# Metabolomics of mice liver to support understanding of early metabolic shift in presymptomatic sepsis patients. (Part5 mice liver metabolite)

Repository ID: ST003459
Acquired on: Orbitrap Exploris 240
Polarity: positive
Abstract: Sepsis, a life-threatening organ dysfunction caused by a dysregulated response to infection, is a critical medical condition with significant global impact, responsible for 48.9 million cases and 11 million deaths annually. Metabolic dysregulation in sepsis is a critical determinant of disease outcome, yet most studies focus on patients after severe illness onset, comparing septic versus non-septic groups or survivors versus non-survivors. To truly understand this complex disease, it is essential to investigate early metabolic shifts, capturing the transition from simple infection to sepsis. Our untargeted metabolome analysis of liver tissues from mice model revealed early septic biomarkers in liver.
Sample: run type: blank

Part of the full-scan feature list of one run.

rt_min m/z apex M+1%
10.57 640.588 6.1e4 -
10.57 230.183 5.6e4 -
10.57 848.513 5.3e4 -
10.58 515.263 2.8e5 -
10.58 493.281 2.4e5 -
10.58 531.237 1.1e5 -
10.58 391.342 9.6e4 -
10.58 300.290 6.8e4 -
10.59 379.238 4.3e5 26
10.59 250.086 2.6e5 -
10.59 362.211 1.8e5 -
10.59 384.194 1.6e5 -
10.59 463.342 9.0e4 -
10.60 543.842 1.1e5 -
10.60 96.044 8.1e4 -
10.60 119.086 7.3e4 -
10.60 343.296 6.4e4 -
10.60 295.226 6.3e4 -
10.61 241.216 1.8e5 -
10.61 572.453 1.1e5 -
10.61 441.330 9.2e4 -
10.61 804.490 8.7e4 -
10.61 600.698 7.8e4 -
10.61 318.264 7.6e4 -
10.61 268.227 6.6e4 -
10.61 619.528 6.5e4 -
10.62 535.335 9.5e4 -
10.62 137.096 8.6e4 -
10.62 237.221 7.1e4 -
10.62 127.075 6.9e4 -
10.62 254.248 6.6e4 -
10.62 521.829 6.6e4 -
10.62 402.358 6.5e4 -
10.62 85.101 6.2e4 -
10.63 173.117 2.5e5 -
10.63 189.112 1.3e5 -
10.63 361.306 1.2e5 -
10.63 135.080 1.0e5 -
10.63 187.133 9.7e4 -
10.63 364.834 9.0e4 -
10.63 93.070 7.4e4 -
10.63 361.222 6.2e4 -
10.64 188.128 2.3e5 -
10.64 125.096 1.4e5 -
10.64 352.246 1.4e5 -
10.64 142.123 8.1e4 -
10.64 158.118 5.9e4 -
10.66 749.463 1.6e5 84
10.66 771.477 1.1e5 -
10.66 210.110 7.4e4 -
10.66 67.054 6.4e4 -
10.67 341.209 1.1e5 -
10.68 776.573 1.5e5 -
10.68 483.377 9.4e4 -
10.69 727.451 2.2e5 74
10.69 559.289 8.1e4 -
10.69 207.159 7.2e4 -
10.69 637.469 6.0e4 -
10.69 213.160 5.5e4 -
10.70 732.547 2.4e5 35
10.70 457.350 1.0e5 -
10.70 359.243 8.2e4 -
10.70 517.779 7.0e4 -
10.70 296.899 7.0e4 -
10.70 431.778 6.9e4 -
10.70 609.881 6.4e4 -
10.71 261.221 1.6e5 -
10.71 728.453 9.3e4 -
10.71 97.101 7.9e4 -
10.71 225.185 6.9e4 -
10.71 119.085 6.4e4 -
10.72 401.337 2.0e5 -
10.72 253.142 6.9e4 -
10.72 187.096 6.2e4 -
10.73 705.438 3.1e5 69
10.73 701.409 1.3e5 -
10.73 689.525 1.2e5 -
10.73 631.393 8.8e4 -
10.74 683.424 4.2e5 78
10.74 472.781 7.9e4 -
10.74 343.296 6.4e4 -
10.74 300.290 6.0e4 -
10.75 491.309 8.7e4 -
10.75 548.452 7.6e4 -
10.75 163.075 7.3e4 -
10.75 265.253 6.0e4 -
10.75 257.247 5.8e4 -
10.76 479.371 7.6e4 -
10.76 193.970 7.0e4 -
10.76 144.102 6.0e4 -
10.78 579.362 7.8e4 -
10.78 488.158 6.8e4 -
10.78 347.125 6.6e4 -
10.78 760.464 6.4e4 -
10.78 103.075 6.3e4 -
10.79 336.311 8.7e4 -
10.79 467.875 8.6e4 -
10.79 587.868 8.1e4 -
10.79 315.134 7.5e4 -
10.79 174.962 7.2e4 -
